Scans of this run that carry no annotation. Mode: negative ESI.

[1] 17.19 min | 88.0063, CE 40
# m/e|int
53.3742|0.03
61.8062|0.03
80.7599|0.02
84.3960|0.03
88.0064|1.00

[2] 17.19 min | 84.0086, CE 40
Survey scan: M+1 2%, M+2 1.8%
# m/e|int
61.0720|1.00

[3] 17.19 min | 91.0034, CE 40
# m/e|int
50.0028|0.24
64.0060|0.32
64.0187|0.59
65.0139|1.00
91.0068|0.18

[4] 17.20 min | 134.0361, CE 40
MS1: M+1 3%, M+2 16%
# m/e|int
51.1726|0.57
55.7293|0.56
87.6142|0.57
106.0389|0.60
134.0361|1.00

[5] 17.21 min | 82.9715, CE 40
# m/e|int
68.0012|1.00

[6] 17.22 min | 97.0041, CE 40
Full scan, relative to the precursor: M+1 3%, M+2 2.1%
# m/e|int
50.2580|0.09
53.7361|0.09
69.0088|0.19
70.1594|0.09
80.2299|0.10
97.0042|1.00

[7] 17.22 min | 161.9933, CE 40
# m/e|int
62.9818|0.25
92.0840|1.00
161.9939|0.47

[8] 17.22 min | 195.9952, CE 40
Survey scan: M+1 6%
# m/e|int
62.6668|0.95
92.0844|1.00
109.2058|0.86
109.4833|0.83

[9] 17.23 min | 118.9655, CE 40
# m/e|int
72.9722|0.17
92.0251|0.08
92.0828|0.12
118.9656|1.00

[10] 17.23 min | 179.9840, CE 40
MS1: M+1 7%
# m/e|int
53.6773|0.68
64.6192|0.77
80.6601|0.95
92.0836|1.00
128.3111|0.81
150.6790|0.81

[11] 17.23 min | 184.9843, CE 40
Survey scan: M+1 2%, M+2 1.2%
# m/e|int
51.5573|0.09
61.6321|0.09
70.4760|0.10
74.5409|0.09
81.7684|0.10
102.0090|0.10
118.9925|1.00
184.9842|0.20

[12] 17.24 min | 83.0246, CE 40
# m/e|int
57.1031|0.06
57.5045|0.06
62.7725|0.06
78.4911|0.06
83.0246|1.00

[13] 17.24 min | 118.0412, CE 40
# m/e|int
59.2811|0.89
77.8200|0.87
80.1147|0.89
91.0300|1.00

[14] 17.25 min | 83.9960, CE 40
# m/e|int
51.0812|0.27
72.1060|0.31
83.9960|1.00

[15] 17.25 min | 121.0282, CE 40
# m/e|int
74.9692|0.29
121.0282|1.00

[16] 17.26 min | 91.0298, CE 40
# m/e|int
65.0139|1.00
91.0300|0.47

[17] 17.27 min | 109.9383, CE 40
# m/e|int
54.9987|0.25
58.0290|0.54
82.0292|0.32
96.9097|0.21
109.9388|1.00

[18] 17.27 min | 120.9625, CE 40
# m/e|int
65.8981|0.10
120.9625|1.00

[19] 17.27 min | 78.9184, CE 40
# m/e|int
64.0061|0.13
72.4633|0.02
78.9185|1.00

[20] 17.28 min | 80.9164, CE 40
# m/e|int
80.0011|0.03
80.9164|1.00
81.0453|0.02

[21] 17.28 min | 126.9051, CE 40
# m/e|int
55.5389|0.14
73.2371|0.14
75.4048|0.11
75.7544|0.11
83.6794|0.11
88.4206|0.11
92.0844|0.28
111.7922|0.13
126.9052|1.00

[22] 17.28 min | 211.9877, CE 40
# m/e|int
50.8869|0.82
57.2008|0.96
59.4965|0.94
63.2262|0.87
69.6423|0.77
71.6866|0.85
72.8490|0.81
78.6562|0.90
92.7857|1.00
110.7867|0.89
184.6814|0.91

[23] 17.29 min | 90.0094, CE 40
# m/e|int
72.5612|0.04
90.0096|1.00

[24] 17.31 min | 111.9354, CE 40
# m/e|int
65.2325|1.00
66.5743|0.97
82.9275|0.87
94.4885|0.91
96.0451|0.91

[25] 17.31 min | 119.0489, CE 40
# m/e|int
59.3912|0.16
69.2341|0.14
71.3807|0.19
72.9721|1.00
79.2769|0.17
101.7676|0.15
105.3205|0.15
110.3653|0.16
111.9446|0.16

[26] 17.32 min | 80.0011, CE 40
# m/e|int
75.3492|0.23
80.0014|1.00

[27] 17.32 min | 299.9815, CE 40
# m/e|int
53.7996|0.87
59.5416|0.86
61.9142|0.87
65.4035|0.89
75.4701|0.85
153.2702|1.00

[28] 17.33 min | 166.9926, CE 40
# m/e|int
91.1698|0.67
142.4760|0.73
166.9915|1.00

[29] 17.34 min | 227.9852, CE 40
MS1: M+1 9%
# m/e|int
54.0572|0.48
56.4599|0.51
70.6813|0.52
80.6580|0.54
100.5583|0.49
131.2416|0.47
161.9929|1.00
169.3183|0.52
184.6602|0.54
226.2527|0.52

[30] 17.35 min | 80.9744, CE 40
# m/e|int
50.6408|1.00

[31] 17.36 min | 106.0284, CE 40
# m/e|int
52.4014|0.92
68.1915|1.00
70.1462|0.97
83.4066|0.95

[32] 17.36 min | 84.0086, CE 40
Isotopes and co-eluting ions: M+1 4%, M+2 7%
# m/e|int
74.5117|1.00

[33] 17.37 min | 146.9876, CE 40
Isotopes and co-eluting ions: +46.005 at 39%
# m/e|int
55.5654|0.86
66.3270|0.80
79.8865|0.90
98.6117|1.00
113.6801|0.83

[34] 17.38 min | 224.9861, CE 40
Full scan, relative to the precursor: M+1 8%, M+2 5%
# m/e|int
81.7792|1.00
96.1603|0.84
180.3483|0.81
194.4018|0.82

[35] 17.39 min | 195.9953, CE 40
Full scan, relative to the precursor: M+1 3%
# m/e|int
67.4323|0.87
67.6989|0.84
69.9685|0.82
72.8578|0.86
91.3318|0.79
92.0857|0.85
98.7629|0.94
113.6332|1.00
122.3220|0.94
134.3502|0.84

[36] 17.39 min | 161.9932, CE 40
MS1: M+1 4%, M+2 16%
# m/e|int
62.7634|0.59
66.3295|0.59
71.2904|0.60
74.1419|0.64
98.2978|0.60
113.4860|0.69
161.9940|1.00

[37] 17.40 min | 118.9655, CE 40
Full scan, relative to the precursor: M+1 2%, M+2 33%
# m/e|int
72.9718|0.20
78.4134|0.03
89.6027|0.02
93.4866|0.03
100.7433|0.03
107.6078|0.03
118.9658|1.00

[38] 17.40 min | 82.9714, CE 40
# m/e|int
63.7309|1.00
68.2494|0.98

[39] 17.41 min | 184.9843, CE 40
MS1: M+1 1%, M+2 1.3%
# m/e|int
50.9817|0.07
64.9163|0.06
86.0417|0.07
92.0864|0.09
118.9928|1.00
175.9283|0.07
184.9863|0.11

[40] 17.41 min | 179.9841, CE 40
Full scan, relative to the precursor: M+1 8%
# m/e|int
53.2358|0.44
83.0696|0.45
87.7688|0.46
92.0840|1.00
116.1947|0.48
155.6391|0.51
179.9847|0.67

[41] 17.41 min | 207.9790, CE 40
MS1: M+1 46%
# m/e|int
77.7068|0.92
83.1349|1.00
97.3892|1.00
123.2914|1.00
135.7298|0.88
151.8540|0.95
172.0910|0.94

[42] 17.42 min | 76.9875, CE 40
# m/e|int
50.6622|0.03
59.9846|1.00
76.9877|0.04

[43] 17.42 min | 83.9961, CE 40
# m/e|int
64.7376|1.00

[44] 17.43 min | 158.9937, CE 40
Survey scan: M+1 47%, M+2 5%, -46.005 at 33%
# m/e|int
77.9935|0.64
95.1074|0.73
120.1082|0.73
158.9934|1.00

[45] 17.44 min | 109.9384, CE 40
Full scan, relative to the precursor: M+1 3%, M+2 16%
# m/e|int
92.0814|0.16
106.2484|0.16
109.9384|1.00

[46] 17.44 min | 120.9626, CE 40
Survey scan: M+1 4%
# m/e|int
74.9691|0.08
92.0843|0.38
93.0213|0.09
120.9623|1.00

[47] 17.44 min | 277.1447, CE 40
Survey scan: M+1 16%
# m/e|int
145.8568|0.92
159.0407|1.00
192.2348|0.87
220.1590|0.82
241.1388|0.88

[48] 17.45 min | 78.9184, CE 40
# m/e|int
54.3072|0.01
78.9185|1.00

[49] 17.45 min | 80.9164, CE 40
# m/e|int
62.9147|0.01
80.9164|1.00

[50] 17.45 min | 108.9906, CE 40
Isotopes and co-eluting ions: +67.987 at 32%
# m/e|int
68.0391|1.00
74.0120|0.96
102.4417|0.89
103.5722|0.89

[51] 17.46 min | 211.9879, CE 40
# m/e|int
60.0014|1.00
64.9720|0.86
65.0943|0.94
101.0390|0.92
101.9213|0.95
169.1072|0.95

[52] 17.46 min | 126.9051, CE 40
# m/e|int
60.5818|0.15
75.4055|0.16
96.1694|0.14
104.8210|0.15
119.4864|0.14
126.9050|1.00

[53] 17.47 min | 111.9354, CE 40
# m/e|int
62.8667|0.79
86.5300|1.00
92.0849|0.96

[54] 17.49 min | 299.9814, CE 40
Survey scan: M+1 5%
# m/e|int
59.7871|0.80
78.3054|0.74
91.3505|1.00
92.0849|0.99
154.8248|0.92
194.5897|0.76
280.9814|0.85

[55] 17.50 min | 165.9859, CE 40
# m/e|int
51.5973|0.81
59.4933|0.87
95.9814|1.00
96.1563|0.81
110.9118|0.85
116.4871|0.91
140.8922|0.85

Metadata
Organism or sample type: Canis lupus familiaris
Acquired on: Thermo Q Exactive Orbitrap
Preparation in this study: Serum (100 µL) precipitated with 8:1:1 acetonitrile:methanol:acetone, dried, reconstituted in 0.1% formic acid; reversed-phase C18-PFP UHPLC, Q Exactive Orbitrap, positive and negative ESI separate injections.
This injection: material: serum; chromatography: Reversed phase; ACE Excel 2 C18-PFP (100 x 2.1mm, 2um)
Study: Canine Diabetes - Preliminary Evaluation of Testing Methods
Accession: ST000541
